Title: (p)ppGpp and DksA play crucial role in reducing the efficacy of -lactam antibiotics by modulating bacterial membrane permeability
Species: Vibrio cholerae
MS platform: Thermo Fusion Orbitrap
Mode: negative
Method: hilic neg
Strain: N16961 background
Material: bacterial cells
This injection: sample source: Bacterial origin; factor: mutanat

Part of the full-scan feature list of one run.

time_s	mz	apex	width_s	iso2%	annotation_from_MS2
5	132.868	2.5e5	11	-
5	134.865	1.4e5	12	-
5	134.866	7.8e4	11	-
10	162.839	2.0e5	39	-
12	160.842	2.2e5	37	-
12	164.836	6.2e4	39	-
49	116.928	2.4e5	12	-
51	666.060	1.6e5	7	-
53	421.227	1.4e5	5	-	C20H37O7S-
53	413.133	1.2e5	5	-
54	339.200	1.4e7	9	4
54	325.184	1.1e7	9	4	C18H29O3S-
54	265.148	6.0e6	7	4
54	485.283	2.4e6	9	5
54	293.179	1.5e6	7	4
54	473.283	8.8e5	7	5	C28H42O4P-
54	309.174	7.4e5	7	-
54	353.200	3.1e5	7	7
54	353.216	2.5e5	7	-
54	423.161	1.5e5	7	-
54	337.206	1.5e5	7	-
54	197.808	1.4e5	9	-
54	437.177	1.2e5	7	-
54	397.227	1.1e5	7	-
54	195.811	1.1e5	9	-
54	409.146	7.2e4	9	-
54	381.232	6.7e4	7	-
54	659.466	6.6e4	7	-
54	399.117	6.2e4	7	-
56	311.169	4.4e6	7	5	C17H27O3S-
56	297.153	1.4e6	7	4	C16H25O3S-
56	337.185	8.0e4	7	-
58	745.503	3.6e6	9	12	PG 34:2, C40H75O10P [M-H]-
58	275.169	1.9e5	7	-	C14H27O3S-
58	773.534	1.8e5	7	-	PG 36:2, C42H79O10P [M-H]-
58	759.519	8.9e4	7	-	PG 35:2, C41H77O10P [M-H]-
60	719.487	7.4e6	9	10
60	717.472	2.1e6	7	-	PG 32:2, C38H71O10P [M-H]-
60	693.472	5.3e5	7	-
60	691.456	4.8e5	7	-	PG 30:1, C36H69O10P [M-H]-
60	351.291	2.9e5	7	-	C22H39O3-
62	112.985	2.8e6	9	-
62	323.259	2.9e5	7	-	C20H35O3-
62	68.996	2.6e5	9	-
62	711.448	7.0e4	7	-
63	253.217	9.9e7	5	1
63	255.233	1.8e7	7	1
63	281.249	9.2e6	7	-
63	283.264	5.1e6	7	2
63	351.194	1.1e6	7	7
63	297.244	9.3e5	9	-	C18H33O3-
63	611.526	8.6e5	5	-
63	251.202	8.6e5	7	-
63	337.179	4.7e5	5	-
63	134.894	4.1e5	12	-
63	488.238	3.4e5	5	-
63	299.223	3.2e5	7	-
63	269.249	2.8e5	7	-
63	443.248	2.2e5	7	-
63	279.233	1.7e5	7	-
63	353.210	1.6e5	7	-
63	136.892	1.4e5	14	-
63	267.233	1.4e5	7	-
63	296.223	1.1e5	5	-
63	239.129	1.1e5	5	-
63	295.264	1.1e5	7	-
63	333.220	9.8e4	5	-
63	379.226	9.7e4	7	-
63	643.434	9.1e4	7	-
63	671.466	8.4e4	7	-
63	307.205	8.1e4	5	-
63	645.451	7.0e4	7	-
63	291.196	6.7e4	5	-
63	301.238	6.4e4	7	-
63	381.241	6.3e4	7	-
65	227.202	4.3e7	7	1
65	389.291	1.7e7	7	3
65	417.322	7.0e6	7	3	C23H45O6-
65	269.212	5.7e6	7	-
65	374.245	4.9e6	7	-	C21H32N3O3-
65	434.266	4.3e6	7	3
65	225.186	2.6e6	7	-	C14H25O2-
65	365.246	2.4e6	7	29
65	375.275	2.0e6	7	-
65	410.222	1.9e6	7	32
65	420.250	1.9e6	7	-
65	667.422	1.8e6	5	-
65	583.494	1.7e6	7	-
65	628.470	1.6e6	7	-
65	393.278	1.5e6	5	33
65	602.454	1.1e6	9	-
65	403.307	1.0e6	7	-
65	361.187	7.6e5	5	-
65	271.228	7.5e5	7	-
65	301.166	7.3e5	7	-
65	372.276	6.9e5	7	-
65	585.511	6.8e5	5	-
65	325.179	5.3e5	7	-
65	757.169	5.0e5	7	-
65	305.189	4.2e5	7	-
